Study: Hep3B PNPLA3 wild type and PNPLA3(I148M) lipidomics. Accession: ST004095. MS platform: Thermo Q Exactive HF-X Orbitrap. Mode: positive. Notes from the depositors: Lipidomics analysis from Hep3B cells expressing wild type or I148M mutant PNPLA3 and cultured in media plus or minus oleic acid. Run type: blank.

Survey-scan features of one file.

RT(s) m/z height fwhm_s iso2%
1031 273.1671 2.7e5 24 -
1031 244.1906 2.3e5 23 -
1031 831.7736 2.1e5 17 -
1031 244.0855 1.8e5 23 -
1031 413.2661 1.7e5 22 -
1031 409.1983 1.5e5 13 -
1032 688.6341 3.1e5 25 -
1032 727.6694 2.9e5 23 -
1032 350.2663 2.2e5 23 -
1032 272.1549 1.7e5 18 -
1032 709.5149 1.5e5 6 -
1033 705.7226 6.5e5 7 -
1033 352.2455 4.4e5 24 -
1033 400.3208 3.3e5 24 -
1033 1446.3952 2.9e5 4 -
1033 664.6425 2.5e5 22 -
1033 364.3419 2.0e5 23 -
1033 294.9388 2.0e5 23 -
1033 1445.3961 1.8e5 4 -
1033 536.5227 1.5e5 19 -
1033 1458.2334 1.5e5 5 -
1033 273.0619 1.5e5 6 -
1034 279.2317 2.0e5 23 -
1035 517.2560 2.9e5 24 -
1035 758.6761 2.8e5 21 -
1035 230.2477 2.2e5 22 -
1035 745.6975 2.2e5 8 -
1035 640.5857 2.2e5 23 -
1036 759.6733 5.5e5 21 -
1036 531.5252 2.3e5 16 -
1036 814.7746 1.9e5 22 -
1036 737.5092 1.7e5 22 -
1036 759.7159 1.7e5 17 -
1036 1043.9480 1.6e5 7 -
1036 213.0045 1.4e5 23 -
1037 774.7074 2.6e5 23 -
1037 406.3290 2.5e5 24 -
1037 233.0783 1.8e5 22 -
1037 682.4868 1.6e5 19 -
1037 505.4944 1.6e5 8 -
1037 705.6345 2.0e5 25 -
1037 521.5062 1.6e5 20 -
1038 1029.9234 3.1e5 24 -
1038 659.5997 2.5e5 24 -
1038 1490.3163 2.3e5 13 -
1038 739.7024 2.2e5 17 -
1038 1762.2655 1.4e5 15 -
1039 330.2636 2.7e5 24 -
1039 256.1753 2.4e5 23 -
1039 393.2973 2.2e5 23 -
1039 800.7229 1.7e5 21 -
1039 709.6126 1.7e5 22 -
1039 261.1095 1.5e5 21 -
1039 335.2200 1.4e5 16 -
1040 546.2851 2.5e5 23 -
1040 559.5561 1.7e5 21 -
1040 563.5765 1.6e5 16 -
1040 982.8600 1.5e5 6 -
1040 232.1806 1.4e5 6 -
1040 777.5761 1.4e5 9 -
1041 1426.3703 6.9e5 5 -
1041 643.6101 2.9e5 5 -
1041 1701.2973 1.7e5 9 -
1042 1025.9344 3.3e5 7 -
1042 994.3301 2.7e5 5 -
1042 1040.9743 2.5e5 6 -
1042 1097.0311 2.4e5 5 -
1042 679.5716 2.1e5 23 -
1042 1454.3815 1.9e5 4 -
1042 291.2527 1.4e5 23 -
1043 1026.9501 6.4e5 9 -
1043 1412.4283 3.2e5 4 -
1043 385.3292 2.3e5 19 -
1043 227.2004 1.7e5 22 -
1044 991.9481 4.2e5 6 -
1044 637.6233 4.0e5 24 -
1044 585.4762 3.4e5 25 -
1044 403.2324 2.6e5 24 -
1044 1248.1691 2.5e5 5 -
1044 1411.4283 2.2e5 4 -
1044 949.8671 2.2e5 6 -
1044 1340.2989 1.7e5 5 -
1044 230.1750 1.6e5 22 -
1045 288.9218 3.8e5 25 -
1045 500.3788 2.0e5 22 -
1045 697.6503 1.5e5 12 -
1046 265.1321 3.0e5 24 -
1046 747.5654 2.9e5 25 -
1046 720.6516 2.4e5 23 -
1046 1002.9073 1.7e5 22 -
1046 1398.2637 5.7e5 4 -
1046 589.6034 5.6e5 26 -
1048 338.3413 7.7e5 221 -
1049 1121.2592 7.3e5 4 -
1049 1180.3274 7.1e5 6 -
1049 281.9541 6.9e5 5 -
1049 282.5815 6.9e5 5 -
1049 687.6599 6.5e5 7 -
1049 282.0733 6.3e5 6 -
1049 211.1328 5.5e5 177 -
